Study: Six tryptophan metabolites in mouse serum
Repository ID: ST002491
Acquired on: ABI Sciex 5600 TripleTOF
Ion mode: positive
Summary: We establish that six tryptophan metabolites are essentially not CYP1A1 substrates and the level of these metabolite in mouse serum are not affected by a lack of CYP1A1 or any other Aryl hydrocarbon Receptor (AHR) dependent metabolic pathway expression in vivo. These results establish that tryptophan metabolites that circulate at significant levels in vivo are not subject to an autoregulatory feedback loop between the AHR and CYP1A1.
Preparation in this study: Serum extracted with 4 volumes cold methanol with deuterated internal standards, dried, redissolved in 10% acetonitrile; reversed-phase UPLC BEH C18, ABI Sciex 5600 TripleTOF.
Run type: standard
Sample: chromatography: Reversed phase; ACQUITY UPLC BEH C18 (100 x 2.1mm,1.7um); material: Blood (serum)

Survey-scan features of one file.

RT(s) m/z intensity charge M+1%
235 235.1679 6.5e1 - -
235 54.4974 5.3e1 - -
238 191.1048 1.2e2 - -
238 181.0833 1.1e2 - -
238 169.0851 9.4e1 - -
238 332.2149 8.7e1 - -
238 511.3516 8.6e1 - -
238 288.9214 7.8e1 - -
238 216.1309 7.7e1 - -
238 186.9241 4.9e1 - -
238 80.9468 4.5e1 - -
240 146.0602 9.2e2 - -
240 335.1265 6.0e2 - -
240 392.2904 4.4e2 - -
240 55.0080 2.9e2 - -
240 459.2563 2.8e2 - -
240 126.9649 2.4e2 - -
240 425.3117 2.2e2 - -
240 369.1987 2.0e2 - -
240 119.0860 1.6e2 - -
240 172.9564 1.4e2 - -
240 429.2461 1.4e2 - -
240 214.1141 1.3e2 - -
240 183.0630 1.2e2 - -
240 135.9265 1.1e2 - -
240 272.8780 9.7e1 - -
240 446.1221 8.3e1 - -
240 117.9586 7.8e1 - -
240 158.1533 6.6e1 - -
242 308.2079 5.5e1 - -
242 160.9650 4.8e1 - -
245 315.1555 8.8e1 - -
247 261.1314 4.8e2 - -
247 445.1228 7.0e1 - -
250 341.0954 1.4e2 - -
250 185.9230 8.8e1 - -
250 209.9405 6.9e1 - -
250 113.0595 6.7e1 - -
250 132.9634 3.8e1 - -
252 309.2265 3.8e2 - -
252 128.9701 3.5e2 - -
252 327.0743 2.5e2 - -
252 171.9933 2.1e2 - -
252 467.3204 1.9e2 - -
252 357.1896 1.9e2 - -
252 279.0931 1.9e2 - -
252 171.0999 1.8e2 - -
252 512.3514 1.7e2 - -
252 174.9550 1.3e2 - -
252 98.9838 1.3e2 - -
252 219.8983 1.1e2 - -
252 151.1116 1.1e2 - -
252 157.9666 9.6e1 - -
252 139.9868 9.0e1 - -
252 171.0631 8.3e1 - -
252 426.3124 7.9e1 - -
252 329.1586 7.6e1 - -
252 144.9834 6.1e1 - -
254 157.0837 8.7e2 - -
254 189.9605 3.4e1 - -
257 194.0752 5.2e2 - -
257 143.0725 2.4e2 - -
259 146.0595 6.5e2 - -
259 162.0550 3.5e2 - -
259 295.0900 1.5e2 - -
259 415.2307 1.3e2 - -
259 316.1826 9.1e1 - -
259 221.1533 8.8e1 - -
259 505.3322 7.4e1 - -
259 183.9283 7.1e1 - -
259 259.1152 7.1e1 - -
259 125.0587 7.0e1 - -
259 373.1818 5.9e1 - -
259 445.2414 5.9e1 - -
259 67.8026 4.7e1 - -
259 338.2224 4.5e1 - -
261 234.0970 2.3e2 - -
261 184.9850 2.1e2 - -
261 256.0807 1.8e2 - -
261 269.1374 1.8e2 - -
261 249.1841 1.7e2 - -
261 184.9250 1.7e2 - -
261 177.9465 1.2e2 - -
261 519.1409 1.2e2 - -
261 135.9446 9.6e1 - -
261 215.0893 9.5e1 - -
261 191.9386 9.4e1 - -
261 160.9607 9.1e1 - -
261 247.8923 7.9e1 - -
264 278.0737 2.6e2 - -
264 129.0545 2.3e2 - -
264 61.0074 2.1e2 - -
264 181.9258 2.0e2 - -
264 293.1967 1.6e2 - -
264 142.9645 1.5e2 - -
264 275.1641 1.4e2 - -
264 301.1403 1.3e2 - -
264 223.9888 1.2e2 - -
264 237.1082 8.0e1 - -
264 272.1567 7.0e1 - -
264 216.1278 6.8e1 - -
264 219.1742 6.2e1 - -
264 89.5068 6.1e1 - -
266 114.0910 4.9e2 - -
266 414.2691 1.1e2 - -
269 185.1147 1.9e2 - -
269 445.1165 7.1e1 - -
271 209.0781 1.1e2 - -
271 138.9750 8.2e1 - -
271 235.0937 5.6e1 - -
273 313.1594 2.1e2 - -
273 337.2233 1.2e2 - -
273 373.1004 9.2e1 - -
273 125.9649 8.1e1 - -
273 193.1214 6.1e1 - -
273 278.8917 6.0e1 - -
273 125.0956 5.5e1 - -
273 155.0023 5.2e1 - -
273 97.9994 4.7e1 - -
276 303.8821 2.1e2 - -
276 205.0861 1.7e2 - -
276 281.0547 1.6e2 - -
276 453.3051 1.6e2 - -
276 151.0373 1.3e2 - -
276 167.9169 1.2e2 - -
276 171.0631 1.1e2 - -
276 115.9401 1.0e2 - -
276 392.8149 1.0e2 - -
276 123.0795 1.0e2 - -
276 253.1792 7.7e1 - -
276 101.0597 7.4e1 - -
276 140.9930 7.2e1 - -
276 344.1756 5.7e1 - -
276 150.1283 4.5e1 - -
278 225.1101 1.3e2 - -
278 237.8639 6.5e1 - -
278 121.0647 6.0e1 - -
278 120.9678 5.1e1 - -
278 87.0437 3.4e1 - -
280 207.0630 1.5e2 - -
280 355.1103 1.1e2 - -
280 459.2564 9.4e1 - -
280 314.1452 9.0e1 - -
280 304.8934 7.6e1 - -
280 153.1269 7.1e1 - -
283 305.1576 1.0e3 - -
283 283.1749 2.2e2 - -
283 174.9544 4.3e1 - -
285 409.2811 1.8e2 - -
285 319.1355 1.4e2 - -
285 301.1394 1.1e2 - -
285 97.0645 7.5e1 - -
285 229.0692 6.1e1 - -
288 301.1629 3.8e2 - -
288 258.8875 2.5e2 - -
288 293.8544 2.5e2 - -
288 185.0793 2.5e2 - -
288 446.1229 1.8e2 - -
288 327.1796 1.7e2 - -
288 148.9321 1.6e2 - -
288 341.0956 1.6e2 - -
288 251.1860 1.6e2 - -
288 525.3586 1.5e2 - -
288 249.1853 1.5e2 - -
288 187.9240 1.4e2 - -
288 279.0936 1.3e2 - -
288 314.9038 1.2e2 - -
288 99.9791 1.1e2 - -
288 365.1376 1.0e2 - -
288 419.3147 8.1e1 - -
288 78.9981 7.0e1 - -
288 52.0054 6.6e1 - -
288 141.0732 6.2e1 - -
288 216.9217 5.8e1 - -
288 214.9176 5.8e1 - -
290 310.2305 4.4e1 - -
290 387.2002 4.0e1 - -
292 130.1590 4.0e2 - -
295 229.1040 6.3e1 - -
295 109.0999 5.4e1 - -
297 475.2851 1.5e2 - -
297 195.0999 1.4e2 - -
297 259.1160 1.2e2 - -
297 352.2351 8.6e1 - -
297 337.2205 8.0e1 - -
297 258.1388 7.3e1 - -
299 53.8429 3.5e2 - -
299 239.0887 2.0e2 - -
299 215.0893 2.0e2 - -
299 149.0230 1.9e2 - -
299 109.9443 1.8e2 - -
299 69.0119 1.7e2 - -
299 483.3541 1.7e2 - -
299 155.0676 1.6e2 - -
299 82.0136 1.3e2 - -
299 139.1132 1.3e2 - -
299 73.5305 1.3e2 - -
299 201.0728 1.0e2 - -
299 363.0754 9.8e1 - -
299 179.0685 8.6e1 - -
299 253.8376 8.2e1 - -
299 54.4975 7.6e1 - -
299 361.2376 7.3e1 - -
299 70.0127 6.4e1 - -
299 209.0784 5.7e1 - -
299 111.9664 5.4e1 - -
299 187.0714 5.3e1 - -
299 94.9651 5.0e1 - -
299 103.9553 3.9e1 - -
302 171.0636 5.8e1 - -
302 144.9846 5.1e1 - -
304 177.0903 5.8e1 - -
304 225.9130 5.2e1 - -
307 289.1237 1.2e2 - -
307 226.9518 6.3e1 - -
309 140.0678 5.8e2 - -
309 447.2905 1.5e2 - -
309 278.8938 1.3e2 - -
309 216.0938 1.2e2 - -
309 316.1763 1.2e2 - -
309 329.1577 9.5e1 - -
309 225.0717 9.4e1 - -
309 223.0958 9.4e1 - -
309 209.1165 9.1e1 - -
309 279.1595 8.3e1 - -
309 247.8930 7.2e1 - -
309 299.1096 5.6e1 - -
309 116.9735 5.2e1 - -
309 315.8416 4.7e1 - -
311 349.1816 1.1e3 - -
311 431.2591 6.5e2 - -
311 425.3084 2.6e2 - -
311 271.1160 2.4e2 - -
311 436.3406 2.3e2 - -
311 115.0752 2.0e2 - -
311 169.0832 1.8e2 - -
311 110.9593 1.8e2 - -
311 137.0591 1.5e2 - -
311 429.2455 1.4e2 - -
311 123.9642 1.1e2 - -
311 237.1104 1.1e2 - -
311 187.9236 1.1e2 - -
311 253.9084 8.9e1 - -
311 167.9182 7.2e1 - -
311 197.1169 5.9e1 - -
314 363.1627 3.3e2 - -
314 358.2002 1.7e2 - -
314 279.1828 9.3e1 - -
314 114.0914 6.0e1 - -
314 345.1879 5.0e1 - -
316 55.0087 2.8e2 - -
316 351.1011 7.1e1 - -
318 327.1758 6.6e1 - -
318 533.3282 5.8e1 - -
321 372.1015 1.5e2 - -
321 453.3077 1.3e2 - -
321 357.1914 1.3e2 - -
321 138.9732 9.9e1 - -
321 272.1553 9.7e1 - -
321 355.1114 9.3e1 - -
321 257.0987 9.0e1 - -
321 297.1309 8.9e1 - -
321 185.9231 8.6e1 - -
321 125.9647 7.1e1 - -
321 158.0025 6.6e1 - -
321 209.9412 5.5e1 - -
321 177.0899 5.3e1 - -
323 413.2665 4.3e2 - -
323 392.2888 3.2e2 - -
323 401.2154 3.1e2 - -
323 171.0993 2.3e2 - -
323 100.9565 2.2e2 - -
323 249.1871 2.1e2 - -
323 131.9676 2.1e2 - -
323 151.1126 2.0e2 - -
323 185.1141 1.8e2 - -
323 184.8851 1.7e2 - -
323 117.9584 1.6e2 - -
323 193.1208 1.5e2 - -
323 191.1051 1.3e2 - -
323 241.8827 1.3e2 - -
323 112.0061 1.1e2 - -
323 230.8904 9.2e1 - -
323 258.1424 8.7e1 - -
323 229.1029 7.8e1 - -
323 99.9478 6.8e1 - -
323 140.9616 6.4e1 - -
323 135.9260 6.3e1 - -
323 109.1002 5.7e1 - -
326 409.2823 1.9e2 - -
326 235.1702 5.6e1 - -
326 135.9462 4.2e1 - -
328 295.8943 5.9e1 - -
330 445.1164 9.5e1 - -
330 178.1234 7.6e1 - -
333 489.3053 2.6e2 - -
333 336.1269 2.5e2 - -
333 371.3161 1.3e2 - -
333 225.9129 1.1e2 - -
333 209.0804 1.1e2 - -
333 293.1960 1.1e2 - -
333 165.0890 9.6e1 - -
333 140.9944 8.5e1 - -
333 283.1168 8.3e1 - -
333 183.9267 7.5e1 - -
333 221.1531 7.4e1 - -
333 390.2537 7.1e1 - -
335 237.8650 6.8e1 - -
335 125.0960 5.9e1 - -
335 91.5051 4.7e1 - -
337 393.2099 8.4e2 - -
337 388.2543 3.7e2 - -
337 385.2212 8.5e1 - -
337 526.3630 5.2e1 - -
340 407.1895 1.7e2 - -
340 272.8778 5.6e1 - -
342 333.1509 1.5e2 - -
342 330.1978 6.8e1 - -
342 396.2595 6.1e1 - -
342 356.2790 5.5e1 - -
342 91.0540 4.6e1 - -
345 547.3437 8.9e1 - -
345 302.1677 8.6e1 - -
345 278.8956 7.0e1 - -
345 228.0851 6.9e1 - -
345 245.1000 6.9e1 - -
345 184.9264 6.2e1 - -
345 160.9623 5.6e1 - -
347 255.1207 3.3e2 - -
347 351.2365 3.1e2 - -
347 184.9844 2.1e2 - -
347 191.9391 1.9e2 - -
347 301.1392 1.8e2 - -
347 251.1893 1.5e2 - -
347 216.1305 1.4e2 - -
347 459.2568 1.4e2 - -
347 167.0691 1.2e2 - -
347 127.0753 1.1e2 - -
347 99.9788 7.6e1 - -
347 204.0989 7.3e1 - -
347 247.8926 7.0e1 - -
349 249.1102 6.9e1 - -
349 374.2241 6.6e1 - -
352 371.2036 8.3e1 - -
352 426.3080 7.4e1 - -
352 209.9362 7.3e1 - -
352 295.8534 7.2e1 - -
354 153.0542 2.5e2 - -
356 279.0920 1.5e2 - -
356 358.2010 1.4e2 - -
356 56.0496 1.4e2 - -
356 229.1031 1.2e2 - -
356 249.1837 1.1e2 - -
356 304.8916 1.0e2 - -
356 181.9251 8.9e1 - -
356 269.1005 7.8e1 - -
359 351.2374 4.2e2 - -
359 432.2800 4.2e2 - -
359 205.0839 3.4e2 - -
359 145.9539 2.0e2 - -
359 207.0993 2.0e2 - -
359 369.1955 1.9e2 - -
359 85.9422 1.9e2 - -
359 253.1038 1.4e2 - -
359 235.0966 9.6e1 - -
359 281.1365 9.4e1 - -
359 525.3590 8.6e1 - -
359 436.3417 7.8e1 - -
359 52.0059 5.4e1 - -
361 371.2099 9.8e1 - -
361 237.1094 8.0e1 - -
361 136.1109 6.4e1 - -
361 141.0904 6.0e1 - -
361 153.1267 3.9e1 - -
361 349.0627 3.9e1 - -
366 269.1381 1.1e2 - -
366 253.1427 6.7e1 - -
366 141.0716 4.6e1 - -
368 156.0422 1.6e2 - -
368 191.0688 1.5e2 - -
368 445.2766 1.4e2 - -
368 267.1202 1.0e2 - -
368 223.9884 8.6e1 - -
368 216.1289 8.4e1 - -
368 226.9536 8.0e1 - -
368 247.8929 5.7e1 - -
368 476.8393 4.2e1 - -
371 313.1627 3.3e2 - -
371 293.1971 2.0e2 - -
371 313.1413 2.0e2 - -
371 329.1598 1.9e2 - -
371 257.2483 1.9e2 - -
371 337.2233 1.7e2 - -
371 320.2464 1.7e2 - -
371 98.0005 1.4e2 - -
371 69.0445 9.9e1 - -
371 234.0982 9.1e1 - -
371 227.1269 8.0e1 - -
375 275.1611 4.9e2 - -
378 481.2620 9.1e2 - -
